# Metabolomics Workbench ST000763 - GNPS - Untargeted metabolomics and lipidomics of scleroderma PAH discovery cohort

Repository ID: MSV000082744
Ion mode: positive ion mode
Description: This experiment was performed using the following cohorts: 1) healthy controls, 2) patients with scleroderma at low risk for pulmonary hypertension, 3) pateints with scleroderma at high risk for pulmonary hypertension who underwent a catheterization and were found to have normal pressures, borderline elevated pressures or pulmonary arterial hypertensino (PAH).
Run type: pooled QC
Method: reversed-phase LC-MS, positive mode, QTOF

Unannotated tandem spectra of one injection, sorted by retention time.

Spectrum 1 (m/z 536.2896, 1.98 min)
strong (>30%): 435.168 536.288
medium (5-30%): 183.041 184.074 229.003 379.105 415.190 434.159 476.235 491.218 491.244 519.410
weak (<5%): 165.031

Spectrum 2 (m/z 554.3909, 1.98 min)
strong (>30%): 496.338
medium (5-30%): 184.073 327.197 451.219 453.120 457.147 478.320 509.188 510.353 513.200 513.221 537.413

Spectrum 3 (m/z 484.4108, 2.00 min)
strong (>30%): 484.410
medium (5-30%): 133.084 283.176 284.179 285.182 467.386
weak (<5%): 89.062 134.091 135.090 177.109 178.118 241.159 253.217 449.362

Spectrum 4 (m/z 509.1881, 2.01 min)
strong (>30%): 453.122 509.185
medium (5-30%): 104.109 223.050 279.117 323.031 397.062 436.166 492.225
weak (<5%): 105.108 184.074 335.179 379.095 491.375

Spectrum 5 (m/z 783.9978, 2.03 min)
strong (>30%): 784.001
medium (5-30%): 510.367 532.327 539.790
weak (<5%): 104.109 472.759 524.356 529.323 529.345

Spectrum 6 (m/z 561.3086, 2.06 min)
strong (>30%): 561.309
medium (5-30%): 59.064 451.170
weak (<5%): 417.161 449.180 501.081 501.112 544.484

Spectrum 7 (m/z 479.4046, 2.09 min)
strong (>30%): 479.406
medium (5-30%): 59.064 299.182 433.198
weak (<5%): 88.111 102.130 210.155 378.213

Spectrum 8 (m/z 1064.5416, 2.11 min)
strong (>30%): 576.330
medium (5-30%): 531.276 1064.536

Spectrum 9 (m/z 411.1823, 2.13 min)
strong (>30%): 133.066 310.171 411.178
medium (5-30%): 105.076 243.102 277.110 351.193 351.222 393.188
weak (<5%): 308.163 310.216

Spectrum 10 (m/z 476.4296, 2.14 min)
strong (>30%): 295.195 296.198 356.220 476.433
medium (5-30%): 100.113 355.216 356.257 415.276 416.280
weak (<5%): 355.256

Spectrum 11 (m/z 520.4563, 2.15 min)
strong (>30%): 520.457
medium (5-30%): 100.113 184.071 447.203 502.325 503.250 503.419
weak (<5%): 239.150 399.309 421.352 433.146 460.254 461.257 502.391

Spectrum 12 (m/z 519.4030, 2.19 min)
strong (>30%): 460.254 519.404
medium (5-30%): 239.161 459.251
weak (<5%): 146.980 314.282 321.240 459.189 465.370 501.388 501.406 502.219 517.676 517.741

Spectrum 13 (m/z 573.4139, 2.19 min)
strong (>30%): 453.186 573.418
medium (5-30%): 513.326 532.170
weak (<5%): 256.974 289.148 317.186 453.318 469.350 471.192 513.196 513.220 543.345 555.434

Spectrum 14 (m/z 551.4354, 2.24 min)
strong (>30%): 295.193 534.290 551.435
medium (5-30%): 119.086 120.089 184.072 237.162 238.166 280.120 310.139 533.441
weak (<5%): 59.062 400.208 491.245

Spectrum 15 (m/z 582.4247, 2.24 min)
strong (>30%): 524.372
medium (5-30%): 184.073 582.429
weak (<5%): 506.360

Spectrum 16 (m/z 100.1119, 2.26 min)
strong (>30%): 55.058 83.088 100.114

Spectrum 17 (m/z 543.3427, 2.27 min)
strong (>30%): 543.340
medium (5-30%): 104.108 459.228 506.361
weak (<5%): 59.064 240.099 341.308 483.238 484.249 506.266 506.296 513.805 525.380 541.604

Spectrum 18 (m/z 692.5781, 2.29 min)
strong (>30%): 692.581
medium (5-30%): 100.113 593.481 675.384
weak (<5%): 184.073 219.176 279.236 295.118 541.312 546.357 575.464 632.270 632.429 675.439

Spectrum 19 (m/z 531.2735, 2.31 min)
strong (>30%): 119.086 531.274
medium (5-30%): 133.064 263.129 397.202 411.180 472.314
weak (<5%): 235.145 279.125 307.114

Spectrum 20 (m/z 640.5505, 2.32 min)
strong (>30%): 640.552
medium (5-30%): 279.230 315.258 524.372 525.378 577.484 580.293 623.285
weak (<5%): 100.110 127.109 405.370 506.375 559.487 595.487

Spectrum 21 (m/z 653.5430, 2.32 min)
strong (>30%): 653.549
medium (5-30%): 59.062
weak (<5%): 123.095 184.073 524.369 525.372 525.388 546.362 580.236 636.268 636.304

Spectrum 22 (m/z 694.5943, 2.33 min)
strong (>30%): 579.538 694.601
medium (5-30%): 100.113 634.444
weak (<5%): 184.074 279.227

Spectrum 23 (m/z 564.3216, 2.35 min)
strong (>30%): 331.147 564.327
medium (5-30%): 220.123 223.148 235.148 237.165 465.215 505.254 547.432
weak (<5%): 100.114 104.107 313.141 422.793 529.424

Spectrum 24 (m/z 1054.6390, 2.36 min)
strong (>30%): 524.372
medium (5-30%): 1054.642

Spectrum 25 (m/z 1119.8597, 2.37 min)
strong (>30%): 524.372 525.376
medium (5-30%): 546.354 547.359 1069.718 1119.863

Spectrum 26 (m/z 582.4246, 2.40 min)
strong (>30%): 524.372
medium (5-30%): 184.073 506.359 582.427

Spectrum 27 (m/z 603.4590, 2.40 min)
strong (>30%): 321.210 603.467

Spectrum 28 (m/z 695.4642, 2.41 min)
strong (>30%): 554.334 695.462
medium (5-30%): 100.113 104.108 562.318 605.186 664.259
weak (<5%): 554.836 580.525

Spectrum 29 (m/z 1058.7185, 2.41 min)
strong (>30%): 1058.719
medium (5-30%): 524.370 1047.731
weak (<5%): 487.284 538.390 546.352

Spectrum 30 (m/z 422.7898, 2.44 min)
strong (>30%): 184.074 321.211 323.226 422.791
medium (5-30%): 104.106 112.992 162.947 192.958 240.100 296.062
weak (<5%): 136.931 322.213 362.235 405.316

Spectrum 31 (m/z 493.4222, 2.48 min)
strong (>30%): 433.153 493.421
medium (5-30%): 59.063 223.054 279.121 321.032 335.175 364.177 373.230 377.096 420.242 434.282 457.374 476.304

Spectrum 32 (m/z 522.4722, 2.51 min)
strong (>30%): 184.072 504.343 522.474
medium (5-30%): 88.113 104.109 379.104 435.164 469.399 504.314 505.236 505.425
weak (<5%): 124.998 449.103 469.379

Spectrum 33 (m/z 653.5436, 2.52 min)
strong (>30%): 637.308 653.550
medium (5-30%): 59.062 525.180 581.242
weak (<5%): 88.075 554.361 635.300 636.292

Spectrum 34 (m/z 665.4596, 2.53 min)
strong (>30%): 665.460
medium (5-30%): 100.112
weak (<5%): 83.088 184.070 219.170 220.172 447.161 581.242 637.312 638.297 638.320 654.329 655.326 659.289

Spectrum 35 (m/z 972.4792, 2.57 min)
strong (>30%): 637.304
medium (5-30%): 581.242 654.332 972.482

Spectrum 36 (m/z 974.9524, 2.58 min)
strong (>30%): 637.306 659.289 974.961
medium (5-30%): 581.246 638.313 639.319 654.333
weak (<5%): 966.449

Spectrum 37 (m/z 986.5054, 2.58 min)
strong (>30%): 637.305 682.363 986.497
medium (5-30%): 581.239 654.320 654.343 660.287 675.271 676.268
weak (<5%): 638.316

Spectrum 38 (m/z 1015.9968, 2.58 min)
strong (>30%): 659.290 736.412 1016.001
medium (5-30%): 637.300 638.311 738.412
weak (<5%): 660.298

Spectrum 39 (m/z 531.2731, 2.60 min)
strong (>30%): 119.086 531.275
medium (5-30%): 133.065 263.127 397.203 411.179
weak (<5%): 235.147 307.118

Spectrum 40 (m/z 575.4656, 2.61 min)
strong (>30%): 557.457 575.472
medium (5-30%): 279.234 291.225 389.339 403.361 461.359 475.386 531.276
weak (<5%): 385.339 425.346 515.349 521.444 543.399

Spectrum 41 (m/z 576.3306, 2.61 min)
strong (>30%): 119.086 531.276 576.334
medium (5-30%): 133.065 263.127 397.201 411.184
weak (<5%): 307.119

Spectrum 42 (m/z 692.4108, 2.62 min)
strong (>30%): 675.391
medium (5-30%): 119.080 279.125 545.265 563.271 632.165 659.289 660.297 675.271
weak (<5%): 601.302

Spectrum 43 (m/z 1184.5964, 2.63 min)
strong (>30%): 531.276 1184.605
medium (5-30%): 397.201 548.301 637.308
weak (<5%): 654.330

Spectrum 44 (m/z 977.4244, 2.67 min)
strong (>30%): 659.287
medium (5-30%): 871.291 917.242
weak (<5%): 915.407

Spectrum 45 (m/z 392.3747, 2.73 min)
strong (>30%): 149.023 392.372
medium (5-30%): 150.027 151.097 167.039 168.040 271.944 309.152 331.993
weak (<5%): 71.089 113.134 149.043 280.163 347.317

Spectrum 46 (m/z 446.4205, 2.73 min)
strong (>30%): 100.113 446.418
medium (5-30%): 429.377
weak (<5%): 83.086 299.268 347.204 363.174 363.225 363.282 387.230 411.323 429.300 429.327

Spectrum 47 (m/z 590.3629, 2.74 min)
strong (>30%): 59.063 531.274
medium (5-30%): 60.065 119.086 263.128 397.201
weak (<5%): 573.453

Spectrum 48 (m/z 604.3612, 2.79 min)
strong (>30%): 604.364
medium (5-30%): 74.099 531.283 559.277
weak (<5%): 119.087 147.113 323.280 531.305 544.357 544.374 546.341

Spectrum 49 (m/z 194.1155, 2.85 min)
strong (>30%): 107.049 135.045
medium (5-30%): 58.068 59.063 135.091

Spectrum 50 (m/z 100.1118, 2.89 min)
strong (>30%): 55.057 83.088 100.115

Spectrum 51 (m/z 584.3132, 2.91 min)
strong (>30%): 539.258 584.314
medium (5-30%): 159.079 231.078 253.124 483.182
weak (<5%): 107.050 357.070 373.094 567.453

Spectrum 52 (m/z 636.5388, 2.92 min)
strong (>30%): 481.159 537.217 636.534
medium (5-30%): 59.062 100.112 184.072 211.018 274.985 355.220 356.219 554.239 576.338 601.481
weak (<5%): 565.453

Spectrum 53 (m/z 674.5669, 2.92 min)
strong (>30%): 674.572
medium (5-30%): 100.113 433.155 532.258 557.458 614.187 614.416 639.445
weak (<5%): 184.074 433.182 575.288 615.435 616.190 638.416

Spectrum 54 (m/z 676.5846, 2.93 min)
strong (>30%): 616.178 676.585
medium (5-30%): 100.113 184.072 616.435
weak (<5%): 101.106 102.127 132.144 557.164 559.472 577.483

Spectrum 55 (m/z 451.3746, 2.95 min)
strong (>30%): 434.156
medium (5-30%): 100.115 147.116 185.103 350.161 415.356 433.364 451.378
weak (<5%): 145.097

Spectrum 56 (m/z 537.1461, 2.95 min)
strong (>30%): 211.009 266.999 355.066 371.099 372.938
medium (5-30%): 281.045 281.062 371.119 403.206 416.883 416.929 417.232 481.152 481.184

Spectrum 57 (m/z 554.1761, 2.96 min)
strong (>30%): 355.071 371.102
medium (5-30%): 207.030 223.064 266.998 281.050 297.082 519.142 537.155 554.172
weak (<5%): 341.018

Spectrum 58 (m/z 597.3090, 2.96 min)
strong (>30%): 59.064 281.240 317.269 455.120 537.277 544.479 561.471 561.499 562.489 579.512 580.512 597.304
medium (5-30%): 403.203 455.143

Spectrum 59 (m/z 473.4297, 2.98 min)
strong (>30%): 88.078 88.112
medium (5-30%): 59.063 244.183 420.395

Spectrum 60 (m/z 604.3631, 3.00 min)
strong (>30%): 604.356
medium (5-30%): 74.097 531.278 587.331
weak (<5%): 59.064 88.113 119.091 397.201 435.170 436.173 440.192 449.184 544.370

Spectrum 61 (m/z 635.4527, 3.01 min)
strong (>30%): 635.459
medium (5-30%): 59.064 337.209 355.216 553.250
weak (<5%): 319.206 353.184 353.215 469.197 515.347 590.479

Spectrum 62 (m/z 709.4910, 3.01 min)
strong (>30%): 709.492
medium (5-30%): 100.114 647.282
weak (<5%): 83.084 83.092 184.077 649.304 649.378 673.414

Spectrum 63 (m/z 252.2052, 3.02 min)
strong (>30%): 168.113 210.157 235.168 252.207
medium (5-30%): 101.063 126.064 149.023 150.032 168.080 169.098 210.130
weak (<5%): 151.087

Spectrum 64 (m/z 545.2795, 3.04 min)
strong (>30%): 229.003 435.167 545.284
medium (5-30%): 165.031 183.042 379.106

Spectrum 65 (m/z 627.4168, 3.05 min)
strong (>30%): 219.174 627.418
medium (5-30%): 433.361 434.379 505.160 610.411
weak (<5%): 167.068 567.251 567.377

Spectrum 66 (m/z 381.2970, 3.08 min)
strong (>30%): 381.296
medium (5-30%): 260.962 323.232
weak (<5%): 95.085 200.976 226.157 323.216

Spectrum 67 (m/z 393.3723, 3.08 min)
strong (>30%): 352.312
medium (5-30%): 100.108 149.020 150.025 150.038 151.028 168.035 291.097 357.345
weak (<5%): 137.125 264.137

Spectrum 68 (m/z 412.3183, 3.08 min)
strong (>30%): 100.114 275.259 352.313
medium (5-30%): 83.088 107.069 330.249 351.307 395.277 395.297
weak (<5%): 89.063 395.233

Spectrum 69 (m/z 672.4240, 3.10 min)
strong (>30%): 672.423
medium (5-30%): 161.135 547.031 559.059 573.322 589.129
weak (<5%): 100.111 133.107 327.216 577.082 595.110 612.497 613.342 652.543

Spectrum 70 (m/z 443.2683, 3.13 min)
strong (>30%): 309.211 323.227 443.267
medium (5-30%): 383.247

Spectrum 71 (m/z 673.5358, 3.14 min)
strong (>30%): 329.243 673.535
medium (5-30%): 367.283
weak (<5%): 389.263

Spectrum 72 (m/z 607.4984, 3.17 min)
strong (>30%): 323.225 607.494
medium (5-30%): 431.386
weak (<5%): 590.492

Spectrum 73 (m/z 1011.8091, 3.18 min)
strong (>30%): 667.517 1011.812
medium (5-30%): 727.539
weak (<5%): 309.208

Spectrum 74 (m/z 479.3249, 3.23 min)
strong (>30%): 479.325
medium (5-30%): 59.063 88.114 309.211
weak (<5%): 88.076 89.117 323.229 383.247 419.222 443.277 461.414

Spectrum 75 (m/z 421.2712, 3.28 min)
strong (>30%): 169.027 421.268
medium (5-30%): 112.999 256.996 257.009 300.994 314.009 321.144 338.174 339.204 386.347
weak (<5%): 256.963 326.032

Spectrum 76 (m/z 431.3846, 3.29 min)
strong (>30%): 431.388
medium (5-30%): 161.037 175.153 227.163 228.191 244.188 244.248 348.249 386.329 413.317
weak (<5%): 100.112 163.154 193.151 198.190

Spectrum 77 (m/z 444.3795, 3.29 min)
strong (>30%): 59.063 444.378
medium (5-30%): 323.225 324.232 381.384 399.255 409.350 427.299
weak (<5%): 100.109 299.155 309.204 315.175 361.187 409.211

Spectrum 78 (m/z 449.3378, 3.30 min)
strong (>30%): 59.063 449.341
medium (5-30%): 389.231 414.328
weak (<5%): 389.254 431.082

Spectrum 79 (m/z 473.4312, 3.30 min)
strong (>30%): 59.063 88.078 88.113 413.256
medium (5-30%): 100.110 413.238 413.275 420.386 455.349
weak (<5%): 455.185

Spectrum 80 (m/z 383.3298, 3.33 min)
strong (>30%): 323.226 383.330
medium (5-30%): 100.114 284.295 296.294
weak (<5%): 81.071 88.112 157.097 322.987 325.284 325.295 365.325

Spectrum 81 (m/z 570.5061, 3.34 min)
strong (>30%): 489.471 499.447 517.459 535.468 553.487 570.499
medium (5-30%): 133.082 363.366 385.210 419.282 499.467 507.480 553.348 553.435

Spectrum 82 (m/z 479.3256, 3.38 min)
strong (>30%): 59.065 88.113 479.321
medium (5-30%): 88.079 89.084 89.116 323.225

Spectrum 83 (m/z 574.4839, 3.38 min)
strong (>30%): 557.461 574.479
medium (5-30%): 277.214 279.228 455.354 515.314 521.428 539.435 539.456 556.444
weak (<5%): 441.331 460.358 473.367

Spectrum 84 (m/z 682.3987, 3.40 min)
strong (>30%): 637.336 665.340
medium (5-30%): 59.062 119.086 353.187 411.179 531.279 581.273 581.298
weak (<5%): 133.064 237.159 545.247

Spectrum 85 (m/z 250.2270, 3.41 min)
strong (>30%): 124.089 166.135 208.180
medium (5-30%): 100.114 100.126 107.062 123.079 125.106 165.066 167.120 167.157 180.110 208.153 233.177

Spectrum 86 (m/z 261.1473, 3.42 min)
strong (>30%): 98.976 99.980 140.002 159.032 160.037
medium (5-30%): 141.009 158.997 159.998 200.966 200.988 201.069 219.080

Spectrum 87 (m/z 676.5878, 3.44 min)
strong (>30%): 616.181 676.587
medium (5-30%): 100.113 279.231 616.443
weak (<5%): 83.088 378.333 557.159 577.479 616.305 616.408

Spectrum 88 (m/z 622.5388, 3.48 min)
strong (>30%): 622.536
medium (5-30%): 100.115 279.235 559.467 577.472 587.497 605.418 605.519
weak (<5%): 405.366 459.227 515.457 541.470 577.500 605.493

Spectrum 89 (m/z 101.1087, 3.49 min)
strong (>30%): 59.064 101.110
medium (5-30%): 55.060 56.061 84.090
weak (<5%): 53.044 54.045 60.047

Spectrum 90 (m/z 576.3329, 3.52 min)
strong (>30%): 531.276 576.328
medium (5-30%): 119.088 133.064 263.120 397.201 559.296 559.466 559.487
weak (<5%): 243.102 541.448

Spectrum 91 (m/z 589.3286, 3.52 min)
strong (>30%): 589.324
medium (5-30%): 59.063
weak (<5%): 397.202 529.252 529.310
